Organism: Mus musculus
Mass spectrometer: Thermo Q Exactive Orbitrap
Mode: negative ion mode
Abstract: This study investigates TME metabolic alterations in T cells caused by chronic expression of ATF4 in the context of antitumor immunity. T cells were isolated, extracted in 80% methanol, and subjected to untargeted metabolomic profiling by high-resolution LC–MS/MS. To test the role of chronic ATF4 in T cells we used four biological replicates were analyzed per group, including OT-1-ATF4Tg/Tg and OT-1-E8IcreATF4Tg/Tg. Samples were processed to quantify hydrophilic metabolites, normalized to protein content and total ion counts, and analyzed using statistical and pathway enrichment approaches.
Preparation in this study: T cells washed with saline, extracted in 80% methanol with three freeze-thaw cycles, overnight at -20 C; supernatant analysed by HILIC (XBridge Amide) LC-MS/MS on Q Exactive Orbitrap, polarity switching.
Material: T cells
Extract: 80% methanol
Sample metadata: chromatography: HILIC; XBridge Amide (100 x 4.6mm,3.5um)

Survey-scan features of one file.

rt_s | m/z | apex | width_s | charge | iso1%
1322 | 131.035 | 1.1e5 | 18 | - | -
1322 | 89.035 | 5.1e4 | 9 | - | -
1322 | 119.000 | 3.6e4 | 25 | - | -
1322 | 119.050 | 2.0e4 | 30 | - | -
1331 | 129.051 | 5.3e4 | 36 | - | -
1331 | 131.066 | 3.9e4 | 41 | - | -
1331 | 129.062 | 3.3e4 | 145 | - | -
1331 | 131.084 | 2.2e4 | 92 | - | -
1332 | 75.009 | 4.0e5 | 11 | - | -
1332 | 130.051 | 1.1e5 | 7 | - | -
1332 | 89.048 | 8.7e4 | 13 | - | -
1334 | 119.031 | 7.6e4 | 45 | - | -
1334 | 89.034 | 5.1e4 | 13 | - | -
1334 | 119.044 | 2.0e4 | 39 | - | -
1336 | 92.035 | 2.7e5 | 16 | - | -
1338 | 131.067 | 3.0e4 | 45 | - | -
1338 | 89.012 | 2.0e4 | 22 | - | -
1343 | 89.113 | 1.6e5 | 13 | - | -
1343 | 89.002 | 7.9e4 | 29 | - | -
1343 | 119.171 | 7.3e4 | 21 | - | -
1343 | 129.209 | 3.5e4 | 34 | - | -
1343 | 130.243 | 3.3e4 | 34 | - | -
1343 | 118.900 | 3.2e4 | 32 | - | -
1345 | 98.967 | 2.6e5 | 39 | - | -
1345 | 88.041 | 1.7e5 | 125 | - | -
1345 | 88.936 | 1.4e5 | 14 | - | -
1345 | 130.051 | 1.1e5 | 29 | 1 | 15
1345 | 118.898 | 6.2e4 | 30 | - | -
1345 | 128.901 | 3.2e4 | 50 | - | -
1345 | 89.036 | 3.2e4 | 27 | - | -
1347 | 129.019 | 8.1e4 | 29 | - | -
1347 | 145.051 | 5.7e4 | 16 | - | -
1349 | 75.009 | 3.7e5 | 47 | - | -
1349 | 89.047 | 7.8e4 | 14 | - | -
1349 | 119.041 | 3.5e4 | 43 | - | -
1350 | 129.051 | 4.1e4 | 52 | - | -
1352 | 92.035 | 2.8e5 | 18 | - | -
1352 | 89.034 | 3.9e4 | 20 | - | -
1352 | 223.020 | 2.8e4 | 18 | - | -
1354 | 89.113 | 1.4e5 | 7 | - | -
1354 | 119.001 | 2.6e4 | 31 | - | -
1358 | 119.031 | 7.7e4 | 38 | - | -
1359 | 89.034 | 3.8e4 | 9 | - | -
1365 | 131.035 | 9.8e4 | 14 | - | -
1366 | 89.047 | 7.5e4 | 23 | - | -
1366 | 89.034 | 4.6e4 | 18 | - | -
1370 | 92.035 | 2.5e5 | 54 | - | -
1370 | 130.051 | 9.9e4 | 16 | - | -
1370 | 89.003 | 7.4e4 | 27 | - | -
1370 | 145.051 | 5.2e4 | 32 | - | -
1370 | 129.932 | 2.5e4 | 14 | - | -
1372 | 129.051 | 3.8e4 | 56 | - | -
1372 | 128.903 | 2.5e4 | 20 | - | -
1374 | 119.070 | 4.0e4 | 25 | - | -
1374 | 156.984 | 2.1e4 | 154 | - | -
1376 | 131.035 | 9.1e4 | 9 | - | -
1376 | 89.015 | 5.1e4 | 23 | - | -
1376 | 130.083 | 4.1e4 | 45 | - | -
1376 | 131.066 | 3.5e4 | 25 | - | -
1376 | 89.035 | 2.5e4 | 14 | - | -
1377 | 89.027 | 1.4e5 | 20 | - | -
1379 | 130.059 | 3.4e5 | 85 | - | -
1379 | 89.022 | 1.8e5 | 65 | - | -
1379 | 119.031 | 9.0e4 | 25 | - | -
1379 | 89.113 | 6.5e4 | 20 | - | -
1381 | 89.047 | 6.6e4 | 18 | - | -
1385 | 89.034 | 3.5e4 | 13 | - | -
1388 | 130.051 | 8.5e4 | 34 | - | -
1388 | 89.015 | 4.4e4 | 27 | - | -
1388 | 145.051 | 4.3e4 | 9 | - | -
1390 | 131.066 | 2.8e4 | 41 | - | -
1394 | 130.083 | 3.5e4 | 36 | - | -
1395 | 89.046 | 4.7e4 | 7 | - | -
1397 | 89.028 | 1.3e5 | 47 | - | -
1397 | 89.002 | 6.0e4 | 9 | - | -
1397 | 119.017 | 5.1e4 | 45 | - | -
1397 | 119.000 | 4.0e4 | 9 | - | -
1406 | 89.047 | 6.3e4 | 31 | - | -
1406 | 119.069 | 4.2e4 | 38 | - | -
1408 | 87.009 | 4.1e5 | 40 | - | -
1408 | 129.051 | 3.3e4 | 29 | - | -
1408 | 130.083 | 3.3e4 | 22 | - | -
1408 | 131.066 | 2.8e4 | 60 | - | -
1410 | 131.035 | 8.3e4 | 47 | - | -
1410 | 89.018 | 2.1e4 | 11 | - | -
1412 | 145.051 | 3.8e4 | 38 | - | -
1412 | 129.051 | 3.4e4 | 29 | - | -
1412 | 89.114 | 2.9e4 | 9 | - | -
1415 | 89.034 | 3.7e4 | 14 | - | -
1415 | 119.049 | 3.0e4 | 14 | - | -
1417 | 176.843 | 2.2e4 | 93 | - | -
1419 | 60.993 | 1.5e5 | 124 | - | -
1419 | 89.113 | 1.3e5 | 7 | - | -
1419 | 119.030 | 9.4e4 | 27 | - | -
1419 | 119.171 | 8.9e4 | 7 | - | -
1419 | 88.936 | 8.3e4 | 20 | - | -
1419 | 130.243 | 3.0e4 | 16 | - | -
1419 | 129.210 | 2.7e4 | 24 | - | -
1419 | 131.229 | 2.1e4 | 22 | - | -
1421 | 118.898 | 6.0e4 | 24 | - | -
1423 | 129.051 | 3.0e4 | 39 | - | -
1428 | 119.000 | 4.7e4 | 18 | - | -
1435 | 119.049 | 2.3e4 | 15 | - | -
1439 | 119.070 | 4.2e4 | 33 | - | -
1443 | 119.173 | 2.9e4 | 9 | - | -
1443 | 89.114 | 2.4e4 | 11 | - | -
1445 | 89.015 | 2.8e4 | 26 | - | -
1446 | 89.027 | 9.4e4 | 44 | - | -
1446 | 119.042 | 2.7e4 | 86 | - | -
1446 | 119.068 | 2.2e4 | 17 | - | -
1448 | 92.035 | 1.3e5 | 15 | - | -
1448 | 118.898 | 6.7e4 | 15 | - | -
1448 | 88.936 | 6.6e4 | 15 | - | -
1448 | 119.050 | 2.4e4 | 20 | - | -
1448 | 89.034 | 2.3e4 | 28 | - | -
1450 | 130.082 | 3.0e4 | 37 | - | -
1454 | 119.031 | 9.6e4 | 57 | - | -
1454 | 131.035 | 6.5e4 | 17 | - | -
1456 | 131.091 | 2.4e5 | 13 | - | -
1456 | 291.027 | 6.0e4 | 24 | - | -
1456 | 391.021 | 4.9e4 | 20 | - | -
1456 | 119.000 | 4.8e4 | 29 | - | -
1456 | 89.002 | 4.1e4 | 37 | - | -
1456 | 129.051 | 2.5e4 | 42 | - | -
1457 | 87.009 | 2.6e5 | 9 | - | -
1463 | 89.047 | 3.4e4 | 13 | - | -
1465 | 87.009 | 3.4e5 | 13 | - | -
1468 | 114.980 | 2.2e4 | 86 | - | -
1470 | 158.970 | 2.8e4 | 106 | - | -
1477 | 94.981 | 1.8e5 | 163 | - | -
1477 | 291.027 | 1.4e5 | 21 | - | -
1477 | 391.021 | 1.1e5 | 23 | - | -
1477 | 220.971 | 9.7e4 | 23 | - | -
1477 | 227.005 | 9.3e4 | 285 | - | -
1479 | 119.017 | 6.5e4 | 24 | - | -
1479 | 222.968 | 4.1e4 | 23 | - | -
1485 | 129.210 | 2.6e4 | 14 | - | -
1486 | 92.035 | 1.4e5 | 29 | - | -
1486 | 278.000 | 2.0e4 | 14 | - | -
1488 | 90.028 | 3.7e5 | 9 | - | -
1488 | 288.909 | 8.5e4 | 16 | - | -
1490 | 118.899 | 9.7e4 | 14 | - | -
1490 | 119.049 | 3.5e4 | 11 | - | -
1492 | 87.009 | 3.5e5 | 25 | - | -
1492 | 191.020 | 2.3e5 | 14 | - | -
1492 | 132.954 | 4.4e4 | 18 | - | -
1494 | 434.266 | 8.2e4 | 7 | - | -
